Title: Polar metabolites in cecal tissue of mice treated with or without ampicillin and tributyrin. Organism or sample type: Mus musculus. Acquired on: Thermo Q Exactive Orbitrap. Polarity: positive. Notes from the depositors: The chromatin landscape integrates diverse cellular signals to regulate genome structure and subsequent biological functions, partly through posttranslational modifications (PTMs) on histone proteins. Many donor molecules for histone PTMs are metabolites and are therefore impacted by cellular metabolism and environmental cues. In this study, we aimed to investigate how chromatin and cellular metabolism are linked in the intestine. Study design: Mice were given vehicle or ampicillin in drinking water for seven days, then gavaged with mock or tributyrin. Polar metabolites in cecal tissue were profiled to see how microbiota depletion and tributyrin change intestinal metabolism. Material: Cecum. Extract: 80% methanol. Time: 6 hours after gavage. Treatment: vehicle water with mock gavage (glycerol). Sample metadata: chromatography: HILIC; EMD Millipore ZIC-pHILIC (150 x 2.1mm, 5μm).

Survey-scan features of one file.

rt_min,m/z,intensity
12.53,467.251,7.5e5
12.56,173.092,6.1e5
12.56,361.208,2.1e5
12.56,202.180,1.9e5
12.56,226.107,1.5e5
12.56,172.116,1.4e5
12.56,91.095,9.7e4
12.56,89.060,8.1e4
12.57,656.333,6.8e4
12.59,182.092,5.0e5
12.59,129.066,1.9e5
12.59,315.158,8.1e4
12.59,142.086,7.2e4
12.60,616.829,6.6e4
12.63,127.050,7.2e5
12.63,116.070,5.4e5
12.63,295.165,5.1e5
12.63,202.107,3.4e5
12.63,128.070,1.4e5
12.63,242.102,1.2e5
12.63,177.087,1.1e5
12.63,271.129,9.5e4
12.63,198.974,7.0e4
12.63,100.050,6.4e4
12.66,243.123,7.5e5
12.66,155.010,4.8e5
12.66,225.112,4.0e5
12.66,260.149,3.3e5
12.66,252.144,2.6e5
12.66,279.048,2.2e5
12.66,265.105,2.0e5
12.66,100.039,1.7e5
12.66,170.048,1.7e5
12.66,162.076,1.5e5
12.66,218.113,1.3e5
12.66,172.037,1.0e5
12.66,260.160,8.6e4
12.66,92.070,8.3e4
12.66,170.081,7.6e4
12.66,118.050,7.4e4
12.69,147.076,2.8e5
12.69,281.078,2.1e5
12.69,179.106,1.1e5
12.69,306.118,7.7e4
12.69,227.102,6.7e4
12.72,194.085,5.9e5
12.72,144.982,4.3e5
12.72,263.074,4.1e5
12.72,118.097,2.1e5
12.72,422.106,1.4e5
12.72,214.083,9.3e4
12.72,266.123,9.0e4
12.72,276.119,8.9e4
12.72,240.142,8.9e4
12.72,236.150,8.4e4
12.72,345.188,8.3e4
12.72,87.063,6.4e4
12.76,206.102,2.5e5
12.76,229.118,2.2e5
12.76,203.139,1.8e5
12.76,195.076,1.6e5
12.76,406.132,1.1e5
12.76,248.113,1.1e5
12.76,220.118,9.3e4
12.76,288.108,7.0e4
12.76,192.087,6.6e4
12.76,292.102,6.4e4
12.79,222.097,8.1e4
12.79,206.139,7.5e4
12.82,244.129,3.2e5
12.82,234.133,8.6e4
12.82,256.166,6.9e4
12.82,168.096,6.3e4
12.83,444.142,1.8e5
12.83,460.116,9.4e4
12.83,487.280,8.3e4
12.83,778.372,6.9e4
12.85,74.071,3.9e5
12.85,130.159,3.2e5
12.85,159.076,3.0e5
12.85,404.148,3.0e5
12.85,247.140,2.2e5
12.85,232.118,2.2e5
12.85,191.164,1.7e5
12.85,120.065,1.7e5
12.85,138.600,1.6e5
12.85,236.113,1.5e5
12.86,491.180,3.3e5
12.86,596.217,2.2e5
12.86,507.154,1.8e5
12.86,663.236,1.6e5
12.89,361.087,6.0e5
12.89,102.128,4.1e5
12.89,218.102,3.9e5
12.89,422.159,3.5e5
12.89,166.053,2.8e5
12.89,336.087,2.5e5
12.89,79.021,2.0e5
12.89,748.283,2.4e5
12.89,701.244,2.0e5
